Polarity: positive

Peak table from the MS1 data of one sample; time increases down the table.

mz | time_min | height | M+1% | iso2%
257.979 | 2.26 | 3.9e3 | - | -
296.807 | 2.26 | 3.7e3 | - | -
403.878 | 2.26 | 1.1e4 | 57 | -
303.162 | 2.26 | 6.6e3 | - | -
366.713 | 2.26 | 5.1e3 | - | -
305.669 | 2.26 | 4.3e3 | - | -
415.257 | 2.26 | 4.0e3 | - | -
359.834 | 2.27 | 7.4e3 | 54 | -
293.688 | 2.27 | 6.6e3 | - | -
392.226 | 2.27 | 5.7e3 | - | -
539.246 | 2.27 | 4.4e3 | 53 | -
451.263 | 2.27 | 4.4e3 | - | -
406.726 | 2.27 | 3.8e3 | - | -
392.714 | 2.27 | 5.1e3 | - | -
458.191 | 2.27 | 4.7e3 | - | -
332.216 | 2.27 | 3.7e3 | - | -
400.228 | 2.28 | 8.8e3 | 54 | -
549.319 | 2.28 | 5.6e3 | - | -
549.064 | 2.28 | 5.3e3 | 77 | -
345.143 | 2.28 | 4.8e3 | - | -
272.933 | 2.28 | 4.6e3 | - | -
356.435 | 2.28 | 4.6e3 | - | -
356.689 | 2.28 | 4.0e3 | - | -
474.910 | 2.28 | 3.7e3 | 77 | -
214.636 | 2.28 | 3.7e3 | - | -
555.794 | 2.28 | 1.8e4 | 57 | -
370.865 | 2.28 | 1.1e4 | 74 | -
383.560 | 2.28 | 6.5e3 | 66 | -
361.208 | 2.28 | 6.1e3 | 31 | -
462.225 | 2.28 | 4.4e3 | - | -
385.687 | 2.28 | 4.1e3 | - | -
500.923 | 2.29 | 2.3e4 | 82 | -
446.260 | 2.29 | 1.1e4 | - | -
425.976 | 2.29 | 9.5e3 | 28 | -
582.755 | 2.29 | 8.0e3 | 58 | -
415.737 | 2.29 | 6.8e3 | 54 | -
567.293 | 2.29 | 6.2e3 | 87 | -
359.654 | 2.29 | 5.8e3 | - | -
571.763 | 2.29 | 5.4e3 | - | -
513.573 | 2.29 | 5.2e3 | 81 | -
750.877 | 2.29 | 4.6e3 | 66 | -
290.170 | 2.29 | 4.2e3 | - | -
235.106 | 2.29 | 4.1e3 | - | -
387.295 | 2.29 | 3.9e3 | - | -
207.113 | 2.29 | 3.7e3 | - | -
340.685 | 2.29 | 2.3e4 | 44 | -
244.168 | 2.29 | 2.2e4 | 39 | -
560.772 | 2.29 | 1.2e4 | 59 | -
425.726 | 2.29 | 1.2e4 | 47 | -
680.358 | 2.29 | 6.3e3 | - | -
385.433 | 2.29 | 5.8e3 | - | -
464.268 | 2.29 | 3.9e3 | - | -
136.062 | 2.30 | 1.5e4 | - | -
255.945 | 2.30 | 9.5e3 | - | -
265.686 | 2.30 | 8.6e3 | - | -
239.149 | 2.30 | 7.6e3 | - | -
392.709 | 2.30 | 6.7e3 | 52 | -
320.078 | 2.30 | 5.4e3 | - | -
730.480 | 2.30 | 4.9e3 | - | -
322.229 | 2.30 | 4.6e3 | - | -
517.255 | 2.30 | 4.1e3 | 59 | -
384.719 | 2.30 | 4.0e3 | - | -
142.976 | 2.30 | 1.7e4 | - | -
231.169 | 2.30 | 1.0e4 | - | -
280.129 | 2.30 | 9.3e3 | - | -
441.235 | 2.30 | 6.6e3 | - | -
588.819 | 2.30 | 6.3e3 | - | -
400.469 | 2.30 | 6.0e3 | - | -
392.954 | 2.30 | 5.0e3 | - | -
533.617 | 2.30 | 3.9e3 | 80 | -
544.315 | 2.30 | 3.8e3 | - | -
362.709 | 2.30 | 3.7e3 | 47 | -
330.201 | 2.31 | 1.8e4 | 33 | -
494.260 | 2.31 | 1.2e4 | - | -
347.692 | 2.31 | 9.9e3 | - | -
494.008 | 2.31 | 8.5e3 | 59 | -
400.464 | 2.31 | 6.7e3 | - | -
544.059 | 2.31 | 5.9e3 | 36 | -
543.807 | 2.31 | 5.2e3 | - | -
207.071 | 2.31 | 4.9e3 | - | -
571.058 | 2.31 | 4.8e3 | - | -
571.306 | 2.31 | 4.6e3 | - | -
395.411 | 2.31 | 4.4e3 | - | -
347.944 | 2.31 | 4.2e3 | - | -
570.807 | 2.31 | 4.0e3 | - | -
439.227 | 2.31 | 7.5e3 | 60 | -
387.711 | 2.31 | 6.7e3 | 61 | -
447.573 | 2.31 | 4.2e3 | - | -
335.937 | 2.31 | 4.1e3 | - | -
463.589 | 2.31 | 4.0e3 | - | -
458.732 | 2.31 | 3.8e3 | - | -
589.306 | 2.31 | 3.8e3 | 40 | -
356.194 | 2.32 | 8.1e3 | - | -
351.203 | 2.32 | 6.3e3 | 41 | -
551.560 | 2.32 | 6.0e3 | - | -
551.303 | 2.32 | 5.4e3 | - | -
317.112 | 2.32 | 4.1e3 | - | -
318.689 | 2.32 | 4.0e3 | - | -
334.139 | 2.32 | 1.3e4 | - | -
537.788 | 2.32 | 4.6e3 | - | -
